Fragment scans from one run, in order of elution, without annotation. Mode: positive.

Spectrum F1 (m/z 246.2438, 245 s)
83.045 4
90.977 4
91.054 10
124.088 38
130.034 5
147.080 5
153.066 4
155.002 6
165.085 11
169.018 5
176.944 4
187.113 5
187.159 6
211.122 5
227.191 5
230.869 6
243.103 4
246.245 100

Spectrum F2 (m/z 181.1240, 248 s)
97.970 5
125.059 21
133.973 6
135.116 11
145.017 11
152.106 7
159.970 9
163.116 17
181.124 100

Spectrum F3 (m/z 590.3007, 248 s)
87.046 29
89.061 55
124.081 33
133.085 64
155.101 28
221.141 31
254.143 34
333.180 32
337.180 22
346.191 61
348.209 30
393.206 28
394.204 29
421.234 27
464.218 100
465.226 41
587.389 24
590.305 32

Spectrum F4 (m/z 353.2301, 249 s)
83.011 6
165.028 6
199.126 9
207.034 8
211.128 6
213.084 7
251.092 12
269.108 15
270.106 12
291.123 7
305.121 22
306.121 7
324.044 9
328.144 12
338.717 9
348.977 8
351.156 13
353.231 100

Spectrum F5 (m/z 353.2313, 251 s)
136.978 11
142.060 9
143.106 8
149.046 10
159.116 13
166.087 9
167.084 8
195.126 8
228.888 8
228.971 9
233.085 15
269.103 11
297.985 12
301.106 9
305.127 9
307.893 9
328.998 8
353.234 100

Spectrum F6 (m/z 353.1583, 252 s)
81.050 12
109.098 11
151.109 16
155.005 11
178.060 11
179.975 13
266.894 11
266.926 11
269.111 13
293.132 14
295.173 17
309.871 12
323.160 11
328.988 13
335.294 17
351.141 16
351.190 17
353.159 100

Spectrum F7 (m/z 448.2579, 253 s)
121.103 28
125.097 17
172.131 20
193.051 39
193.119 23
193.881 19
209.104 22
216.064 21
255.057 19
259.126 22
269.105 20
269.189 30
282.096 20
331.186 18
359.076 25
365.199 20
429.207 22
448.258 100

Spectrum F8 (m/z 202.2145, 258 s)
97.067 6
137.963 8
146.099 7
177.973 9
179.994 6
184.210 11
196.004 6
202.217 100

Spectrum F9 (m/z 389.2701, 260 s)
167.088 15
169.103 21
185.101 18
210.140 24
211.151 18
213.163 14
227.141 21
229.136 20
245.154 37
293.193 17
297.185 15
311.211 15
335.241 61
353.246 100
354.253 30
371.257 62
372.261 25
389.271 63

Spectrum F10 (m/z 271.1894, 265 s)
129.098 11
132.089 6
199.178 5
204.054 7
215.078 5
218.903 3
245.982 6
248.899 5
257.099 7
269.187 4
271.190 100

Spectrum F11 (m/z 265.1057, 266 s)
115.108 6
128.042 7
141.065 8
165.994 8
171.991 8
204.087 6
210.927 8
226.191 7
230.195 6
240.896 8
243.909 7
245.157 9
249.205 7
251.138 9
254.131 6
261.098 7
263.160 8
265.105 100

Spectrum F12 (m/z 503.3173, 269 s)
130.082 10
143.106 7
144.078 8
153.001 7
163.116 7
236.025 7
239.156 7
261.138 10
303.195 15
320.918 9
385.201 9
443.292 8
452.211 8
452.293 8
465.108 8
486.353 9
494.244 8
503.318 100

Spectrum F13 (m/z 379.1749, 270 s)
93.078 8
98.985 6
105.068 7
175.102 6
177.133 8
180.027 7
182.981 6
197.132 6
201.176 8
203.034 8
213.145 6
221.953 8
241.180 8
292.920 7
315.097 7
319.156 21
341.243 12
379.175 100

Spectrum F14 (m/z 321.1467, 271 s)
83.087 7
115.075 7
120.083 7
149.157 9
154.930 9
192.992 8
195.025 6
204.079 8
216.922 5
259.111 10
269.080 6
270.071 6
272.932 9
283.093 5
287.998 11
317.235 8
321.148 100

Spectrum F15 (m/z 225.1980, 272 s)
83.084 10
97.990 11
98.982 8
100.114 9
118.922 6
119.956 9
129.080 8
134.067 5
143.117 9
160.991 13
187.149 8
213.975 10
215.090 7
225.197 100

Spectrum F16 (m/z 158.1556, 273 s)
76.928 7
83.978 6
88.075 10
98.987 7
100.018 14
106.990 6
124.978 9
127.960 9
142.083 6
158.155 100

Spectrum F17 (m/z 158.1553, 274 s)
114.971 5
123.059 5
133.976 5
137.079 9
140.923 9
142.080 6
155.091 7
158.156 100

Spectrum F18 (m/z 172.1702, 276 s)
113.064 5
131.953 5
145.091 8
146.096 6
150.013 6
154.942 5
165.997 6
172.171 100

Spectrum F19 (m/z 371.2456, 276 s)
107.084 11
131.022 10
135.082 9
168.149 9
188.975 9
221.048 9
227.163 9
237.151 20
245.153 8
247.931 9
258.138 10
275.828 9
306.018 9
313.962 10
338.727 10
353.244 9
369.190 20
371.248 100

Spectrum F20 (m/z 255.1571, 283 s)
81.070 7
93.071 7
105.074 9
123.057 7
131.085 6
135.119 6
167.142 7
199.093 10
208.945 7
215.100 5
228.093 7
237.186 8
239.150 8
246.064 8
250.933 5
252.115 10
255.158 100

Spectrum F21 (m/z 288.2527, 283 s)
88.075 26
111.115 9
126.044 8
135.120 15
151.153 10
155.979 8
159.084 9
183.114 11
184.206 9
214.156 10
230.203 11
236.047 10
243.253 16
244.047 9
246.035 9
277.921 9
286.312 20
288.256 100

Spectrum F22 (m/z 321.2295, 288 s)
93.072 4
95.089 8
123.119 6
139.149 4
147.115 5
171.138 100
172.138 14
181.053 3
198.078 5
227.140 4
241.099 4
241.174 3
261.028 3
278.081 4
280.048 4
303.241 3
304.071 3
304.246 7

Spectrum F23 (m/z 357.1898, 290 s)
97.063 5
103.042 5
110.010 4
130.078 3
178.079 4
219.119 6
235.173 5
245.016 7
271.003 4
275.894 6
304.185 4
315.041 6
339.224 4
341.260 4
355.155 4
355.177 4
355.224 8
357.188 100

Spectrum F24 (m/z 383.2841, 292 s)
89.060 2
127.110 3
129.072 1
171.139 100
172.142 15
173.147 2
239.148 1
365.253 14
366.257 2
367.255 1
381.195 2
383.284 1

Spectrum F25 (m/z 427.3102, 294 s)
89.061 2
133.088 2
171.087 1
171.139 100
172.143 14
177.114 2
215.166 1
283.182 1
409.281 13
410.284 5
427.313 2

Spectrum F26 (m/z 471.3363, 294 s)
89.061 4
133.087 3
147.117 1
171.139 100
172.143 16
177.111 2
453.305 15
454.315 4
455.310 1
469.205 4
471.333 6

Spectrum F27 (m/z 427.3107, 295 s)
133.088 1
171.087 1
171.139 100
172.144 14
173.142 1
177.113 2
409.280 19
410.280 4
411.281 1
427.317 2

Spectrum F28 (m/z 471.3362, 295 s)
89.061 3
133.086 4
171.139 100
172.142 10
173.144 2
177.111 2
453.306 18
454.309 5
455.308 1
469.205 2
471.340 4

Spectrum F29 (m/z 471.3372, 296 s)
89.060 2
127.113 2
133.086 4
171.139 100
172.142 13
177.111 2
215.166 1
303.217 1
331.179 2
453.307 21
454.313 5
471.336 4

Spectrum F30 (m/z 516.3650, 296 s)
89.060 3
133.086 3
171.139 100
172.143 8
173.144 2
177.113 2
215.167 1
303.214 1
497.332 19
498.335 4
499.338 1
514.360 21

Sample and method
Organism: Homo sapiens
Mass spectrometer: maXis
Preparation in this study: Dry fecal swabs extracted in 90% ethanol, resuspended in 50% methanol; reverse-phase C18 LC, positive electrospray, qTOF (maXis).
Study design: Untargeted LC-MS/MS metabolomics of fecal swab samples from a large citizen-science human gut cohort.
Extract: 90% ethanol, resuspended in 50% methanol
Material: feces
Clinical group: unhealthy (not otherwise specified)
Project: AmericanGut3K dataset
Accession: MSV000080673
